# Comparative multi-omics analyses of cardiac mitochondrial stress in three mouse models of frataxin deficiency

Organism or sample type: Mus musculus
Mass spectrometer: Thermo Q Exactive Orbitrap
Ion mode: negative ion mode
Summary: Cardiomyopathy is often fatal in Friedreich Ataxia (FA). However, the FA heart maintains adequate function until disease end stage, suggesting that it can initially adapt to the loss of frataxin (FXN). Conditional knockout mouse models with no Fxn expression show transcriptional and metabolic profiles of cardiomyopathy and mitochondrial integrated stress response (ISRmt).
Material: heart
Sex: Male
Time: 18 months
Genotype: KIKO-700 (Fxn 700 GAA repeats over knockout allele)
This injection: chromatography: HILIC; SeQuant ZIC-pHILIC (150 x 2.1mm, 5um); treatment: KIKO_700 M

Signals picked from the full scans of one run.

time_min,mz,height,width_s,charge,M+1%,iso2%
16.02,117.023,1.3e4,11,-,-,-
16.07,150.001,2.9e4,5,-,-,-
16.07,210.931,1.5e4,51,-,-,-
16.11,196.025,1.2e4,18,-,-,-
16.13,135.031,6.1e4,20,-,-,-
16.13,235.953,3.7e4,69,-,-,-
16.13,138.056,3.3e4,296,-,-,-
16.13,188.035,1.9e4,251,-,-,-
16.13,208.061,1.9e4,278,-,-,-
16.13,216.088,1.6e4,95,-,-,-
16.13,183.041,1.2e4,36,-,-,-
16.16,141.056,2.7e4,258,-,-,-
16.16,132.038,2.0e4,251,-,-,-
16.16,193.050,1.3e4,105,-,-,-
16.18,128.018,1.7e4,167,-,-,-
16.18,170.997,1.3e4,34,-,-,-
16.20,137.044,1.8e4,167,-,-,-
16.20,174.019,1.2e4,16,-,-,-
16.22,172.958,5.1e4,120,-,-,-
16.22,112.987,1.8e4,7,-,-,-
16.22,168.041,1.5e4,87,-,-,-
16.22,132.946,1.4e4,32,-,-,-
16.27,391.040,1.6e4,21,-,-,-
16.27,89.002,1.5e4,35,-,-,-
16.27,170.082,1.3e4,149,-,-,-
16.27,419.113,1.2e4,19,-,-,-
16.27,156.078,1.2e4,19,-,-,-
16.29,271.081,4.7e4,23,-,-,-
16.29,337.110,3.9e4,27,-,-,-
16.29,218.006,2.6e4,279,-,-,-
16.29,209.081,2.1e4,27,-,-,-
16.29,132.982,1.8e4,167,-,-,-
16.29,117.023,1.3e4,13,-,-,-
16.29,276.109,1.2e4,32,-,-,-
16.31,131.082,1.0e5,23,-,-,-
16.31,202.026,2.7e4,251,-,-,-
16.31,151.026,1.4e4,77,-,-,-
16.34,293.063,5.3e4,27,-,-,-
16.34,231.063,3.1e4,27,-,-,-
16.34,375.066,2.3e4,26,-,-,-
16.34,369.198,1.7e4,13,-,-,-
16.34,331.093,1.5e4,20,-,-,-
16.34,256.111,1.4e4,26,-,-,-
16.36,112.015,4.8e4,170,-,-,-
16.38,192.958,1.7e4,166,-,-,-
16.38,193.062,1.5e4,111,-,-,-
16.38,173.118,1.2e4,52,-,-,-
16.38,185.057,1.2e4,76,-,-,-
16.40,174.102,2.0e4,22,-,-,-
16.40,196.895,1.7e4,67,-,-,-
16.40,89.028,1.5e4,53,-,-,-
16.42,177.055,1.4e4,106,-,-,-
16.45,175.040,1.5e4,102,-,-,-
16.45,127.076,1.2e4,42,-,-,-
16.47,134.897,2.6e4,74,-,-,-
16.47,144.038,2.2e4,282,-,-,-
16.47,196.061,2.0e4,252,-,-,-
16.47,130.061,1.8e4,151,-,-,-
16.47,117.015,1.4e4,62,-,-,-
16.47,106.041,1.3e4,131,-,-,-
16.49,177.032,3.1e4,159,-,-,-
16.49,144.045,1.5e4,78,-,-,-
16.54,123.056,6.4e4,417,-,-,-
16.54,391.532,1.2e4,14,-,-,-
16.56,214.981,3.2e4,114,-,-,-
16.56,250.948,2.7e4,83,-,-,-
16.56,112.988,1.7e4,22,-,-,-
16.56,144.981,1.4e4,178,-,-,-
16.58,135.031,5.8e4,57,-,-,-
16.58,231.006,1.4e4,136,-,-,-
16.58,260.963,1.3e4,59,-,-,-
16.61,272.883,1.1e5,78,-,-,-
16.61,273.883,2.5e4,56,-,-,-
16.63,166.051,4.8e4,415,-,-,-
16.63,312.903,1.2e4,27,-,-,-
16.65,186.041,1.3e4,23,-,-,-
16.65,127.034,1.2e4,56,-,-,-
16.65,203.046,1.2e4,42,-,-,-
16.67,128.030,1.7e4,14,-,-,-
16.70,117.024,1.3e4,22,-,-,-
16.72,196.903,3.7e4,82,-,-,-
16.72,162.056,1.9e4,251,-,-,-
16.72,100.012,1.3e4,83,-,-,-
16.72,274.881,1.2e4,18,-,-,-
16.74,150.056,4.9e4,361,-,-,-
16.76,283.028,4.4e4,101,-,-,-
16.76,196.984,1.9e4,37,-,-,-
16.76,342.966,1.2e4,12,-,-,-
16.76,201.113,1.2e4,51,-,-,-
16.79,125.024,7.5e4,418,-,-,-
16.79,150.001,2.5e4,31,-,-,-
16.79,97.029,1.8e4,120,-,-,-
16.79,157.033,1.3e4,92,-,-,-
16.79,121.004,1.2e4,90,-,-,-
16.81,292.958,3.7e4,136,-,-,-
16.81,128.072,1.3e4,18,-,-,-
16.83,406.902,2.1e4,94,-,-,-
16.83,205.072,1.3e4,92,-,-,-
16.83,408.891,1.2e4,37,-,-,-
16.83,452.938,1.2e4,49,-,-,-
